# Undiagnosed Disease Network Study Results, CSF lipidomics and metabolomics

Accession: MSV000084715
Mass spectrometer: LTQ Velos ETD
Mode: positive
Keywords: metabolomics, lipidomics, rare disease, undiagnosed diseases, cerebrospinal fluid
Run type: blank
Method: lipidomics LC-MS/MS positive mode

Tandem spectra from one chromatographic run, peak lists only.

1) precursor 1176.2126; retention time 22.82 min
strong (>30%): 1159.156 1141.075 1126.954
medium (5-30%): 1158.194 1142.964 1127.598 1069.148 1053.072 1039.002 965.144

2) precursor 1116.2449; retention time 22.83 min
strong (>30%): 1100.416 1099.651 1084.216 1068.186 1029.160 994.261 993.606 980.187
medium (5-30%): 1082.307 1010.346

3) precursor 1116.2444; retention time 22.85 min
strong (>30%): 1099.135 1083.236 1067.384 1009.228 993.275 979.131
medium (5-30%): 1081.120 1066.772 905.208 891.147

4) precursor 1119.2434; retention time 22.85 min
strong (>30%): 1102.206 1086.310 1070.205 996.352
medium (5-30%): 1083.825 1071.501 1012.281 995.680 982.285 834.404

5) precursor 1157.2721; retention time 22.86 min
strong (>30%): 1140.747 827.807
medium (5-30%): 1139.608 1127.771 1097.992 1095.233 1073.377 1068.154 913.929 790.179

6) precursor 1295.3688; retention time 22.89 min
strong (>30%): 1261.330 430.162 429.185 356.155
medium (5-30%): 1260.599 1212.215 505.158 503.115 431.018 355.140

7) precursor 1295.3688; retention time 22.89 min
strong (>30%): 1260.097 355.148
medium (5-30%): 1258.888 1038.479 504.002 503.206 446.059 445.104 428.972 356.164

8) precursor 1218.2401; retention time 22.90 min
strong (>30%): 1177.106 1172.605 1132.149 1119.866 1115.196 1087.669 1057.558 1031.443 901.074 269.177

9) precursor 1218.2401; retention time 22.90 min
strong (>30%): 1200.081 1182.116 1157.529 1130.120 1128.207 980.061
medium (5-30%): 1129.185 1114.435 1042.215 742.954

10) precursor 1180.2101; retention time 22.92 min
strong (>30%): 1163.240 1145.408 1131.100
medium (5-30%): 1134.961 1122.841 1073.200 1072.572 1040.469 818.515

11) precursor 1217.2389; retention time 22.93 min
strong (>30%): 1208.718 1205.747 1178.787 1170.797 1129.386 1128.670 1055.168 1041.384 1035.760 957.411

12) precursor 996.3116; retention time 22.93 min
strong (>30%): 359.029 355.071 341.018 285.010 281.052
medium (5-30%): 429.090 299.062 266.999 225.043 149.045

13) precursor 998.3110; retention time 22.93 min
strong (>30%): 359.029 357.069 356.072 355.071 341.018 285.010 281.052
medium (5-30%): 299.063 267.000 149.045

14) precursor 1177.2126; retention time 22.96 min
strong (>30%): 1160.453 1142.353 1141.684 1092.317 1070.161 1040.244 1000.274 965.072 950.802 359.043

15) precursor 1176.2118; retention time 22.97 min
strong (>30%): 1159.103 1143.205 1141.155 1132.244 1127.000 1115.810 1069.098 1000.004 767.353
medium (5-30%): 1086.574

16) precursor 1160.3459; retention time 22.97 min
strong (>30%): 1112.487 1111.828 429.223
medium (5-30%): 1126.322 1124.842 1120.148 1110.853 1096.503 641.269 430.205

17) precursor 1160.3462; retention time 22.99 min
strong (>30%): 1111.152 429.164 355.155
medium (5-30%): 1125.561 1113.043 1095.215 937.267 904.011 503.171 371.205

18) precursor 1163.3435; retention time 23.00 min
strong (>30%): 1114.324 1113.706
medium (5-30%): 1128.451 1127.731 940.908 816.701 653.102 506.070 429.075 281.172

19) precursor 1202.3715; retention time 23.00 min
strong (>30%): 1152.630 1150.901 1115.006 1102.473 1040.998 981.970 971.536 557.370 356.346 296.300

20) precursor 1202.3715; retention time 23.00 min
strong (>30%): 1114.266
medium (5-30%): 1174.872 1154.896 1142.804 1124.199 1040.174 905.810 892.213 744.255 687.418

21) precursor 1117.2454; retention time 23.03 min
strong (>30%): 1101.273 1083.340 1069.187 1011.287
medium (5-30%): 1100.316 1085.234 1082.325 995.296 994.532 981.141

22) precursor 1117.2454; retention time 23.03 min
strong (>30%): 1100.182 1082.273 1068.105 1010.311 980.004
medium (5-30%): 1084.196 1081.176 1009.520 993.923 906.166

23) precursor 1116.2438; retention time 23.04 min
strong (>30%): 1099.173 1081.205 1067.177 1009.281
medium (5-30%): 1097.832 1083.202 1080.115 1028.063 993.191 979.260

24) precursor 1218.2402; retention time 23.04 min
strong (>30%): 1202.970 1201.789 1178.555 1134.413 1131.206 1076.312 1057.138 1043.003 783.571
medium (5-30%): 699.252

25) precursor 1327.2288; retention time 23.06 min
strong (>30%): 1293.072 1277.037 1189.043
medium (5-30%): 1292.336 1221.019 1205.226 1204.574 1203.270 1115.162 1100.885

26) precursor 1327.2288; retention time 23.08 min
strong (>30%): 1292.219 1276.104 1188.179
medium (5-30%): 1291.326 1219.907 1204.226 1203.285 1202.008 1187.327 1114.288

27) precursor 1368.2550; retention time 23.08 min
strong (>30%): 1368.257 1350.331
medium (5-30%): 1343.949 1338.031 1322.862 1281.964 1207.031 1010.715 984.434 959.053

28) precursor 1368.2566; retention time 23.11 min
strong (>30%): 1311.982 1278.649 1218.216 1132.582 1118.028 1101.889 1015.473 943.866 794.914 551.794

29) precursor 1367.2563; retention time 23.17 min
strong (>30%): 1358.978 1349.967 1348.800 1309.857 1282.377 1278.982 1192.833 1056.312 455.505 357.196

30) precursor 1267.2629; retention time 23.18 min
strong (>30%): 1217.264 1129.287
medium (5-30%): 1233.326 1232.283 1215.624 1161.608 1160.921 1145.298 1055.303 1041.074

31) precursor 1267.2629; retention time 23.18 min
strong (>30%): 1232.190 1216.126 1160.250 1128.158
medium (5-30%): 1249.029 1215.027 1178.954 1144.261 1070.311 1040.167

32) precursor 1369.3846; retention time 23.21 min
strong (>30%): 1335.183 1334.206 429.075
medium (5-30%): 1333.077 503.093 431.081 430.102 357.132 355.129 341.083

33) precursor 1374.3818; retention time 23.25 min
strong (>30%): 1352.417 1116.625 873.353 726.372 725.800 631.608 464.423 318.962 298.756 130.137

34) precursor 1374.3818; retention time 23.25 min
strong (>30%): 1339.407 1338.551 505.256 357.298

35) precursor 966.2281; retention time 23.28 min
strong (>30%): 668.957 594.938 534.972 460.953 221.085 149.045
medium (5-30%): 400.986 281.052 225.044 147.066

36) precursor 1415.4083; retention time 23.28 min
strong (>30%): 1400.547 1399.326 1327.037 1266.510 1063.379 893.480
medium (5-30%): 1327.955 1262.284 1193.277 1177.199

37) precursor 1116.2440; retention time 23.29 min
strong (>30%): 1084.216 1068.199 980.148
medium (5-30%): 1100.339 1099.729 1082.036 1067.369 1009.716 979.479 892.086

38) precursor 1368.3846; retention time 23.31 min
strong (>30%): 1333.267 429.168 355.117
medium (5-30%): 1332.057 1331.154 1317.520 576.939 503.135 371.054 281.039

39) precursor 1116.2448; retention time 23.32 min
strong (>30%): 1099.208 1083.262 1081.005 1067.023 978.950
medium (5-30%): 1075.869 1027.992 1027.122 993.148 905.125

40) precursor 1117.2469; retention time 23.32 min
strong (>30%): 1101.652 1086.449 1084.434 1070.362 1069.535 982.221
medium (5-30%): 1102.592 1077.044 1075.222 996.295

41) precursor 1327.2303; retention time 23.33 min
strong (>30%): 1293.268 1292.550 1277.105 1221.086 1220.224 1204.953 1189.069
medium (5-30%): 1203.228 1188.368 1101.002

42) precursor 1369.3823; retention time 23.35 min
strong (>30%): 1336.223
medium (5-30%): 1334.817 505.110 503.098 431.114 430.183 429.273 357.106 356.052 355.034

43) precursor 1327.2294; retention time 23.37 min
strong (>30%): 1292.187 1276.151 1220.083 1204.214 1188.180
medium (5-30%): 1292.894 1219.106 1203.296 1202.176 1187.309

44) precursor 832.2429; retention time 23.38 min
strong (>30%): 355.071 281.052 221.085
medium (5-30%): 415.038 359.030 341.019 299.063 285.011 225.044 149.045

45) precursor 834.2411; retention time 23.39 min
strong (>30%): 357.069 356.072 355.071 299.062 281.052 221.085 149.045
medium (5-30%): 341.018 285.011 283.049

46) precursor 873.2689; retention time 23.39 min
strong (>30%): 855.805 842.903 838.591 815.333 811.284 787.474 775.177 513.307 472.116 309.214

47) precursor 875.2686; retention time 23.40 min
strong (>30%): 839.520 815.351 812.669 804.348 793.266 355.238 312.369
medium (5-30%): 857.502 851.864 501.455

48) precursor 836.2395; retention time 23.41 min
strong (>30%): 358.069 357.069 356.071 355.071 283.049 281.052 223.081 221.085 149.045
medium (5-30%): 282.052

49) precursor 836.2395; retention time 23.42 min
strong (>30%): 358.046 357.066 356.074 355.076
medium (5-30%): 819.281 505.069 359.035 283.026 282.002 281.054

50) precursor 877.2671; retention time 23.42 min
strong (>30%): 859.791 801.687 789.000
medium (5-30%): 847.651 792.329 790.015 749.549 717.504 621.887 471.349

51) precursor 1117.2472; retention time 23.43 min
strong (>30%): 1075.275 1029.960 1013.691
medium (5-30%): 1083.316 1078.984 1075.910 1037.415 1018.539 982.862 867.918

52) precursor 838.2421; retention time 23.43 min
strong (>30%): 359.066 358.084 357.089 356.095
medium (5-30%): 821.236 507.108 361.022 360.036 355.092 283.052

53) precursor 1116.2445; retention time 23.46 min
strong (>30%): 1075.808 1074.803 1073.924 1048.169 1029.058 929.365 415.186
medium (5-30%): 1057.057 954.881 370.360

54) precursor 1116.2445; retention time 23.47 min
strong (>30%): 1075.023 1028.139
medium (5-30%): 1099.241 1098.263 1081.091 1077.189 1026.064 954.107 939.967 892.035

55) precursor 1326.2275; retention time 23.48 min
strong (>30%): 1291.111 1275.038 1241.399 1218.954 1203.028
medium (5-30%): 1308.037 1290.024 1237.868 1201.044 1187.102

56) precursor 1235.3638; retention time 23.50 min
strong (>30%): 1201.460 1187.468 1186.825 429.328 355.141
medium (5-30%): 1219.243 505.118 504.037 430.094 356.145

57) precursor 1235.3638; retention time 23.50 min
strong (>30%): 1186.227 1185.361
medium (5-30%): 1225.943 1219.100 1200.591 503.214 430.145 429.246 356.096 355.048

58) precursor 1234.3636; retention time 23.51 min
strong (>30%): 1185.168 429.049
medium (5-30%): 1199.472 1184.286 1183.211 947.118 577.132 503.152 445.157 355.043

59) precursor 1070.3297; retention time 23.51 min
strong (>30%): 446.146 445.158 430.183 428.980 372.126 371.080 356.095 355.115 340.938
medium (5-30%): 504.080

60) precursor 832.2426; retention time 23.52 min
strong (>30%): 355.071 281.052 221.085
medium (5-30%): 415.038 359.030 341.019 299.062 285.010 225.043 149.045
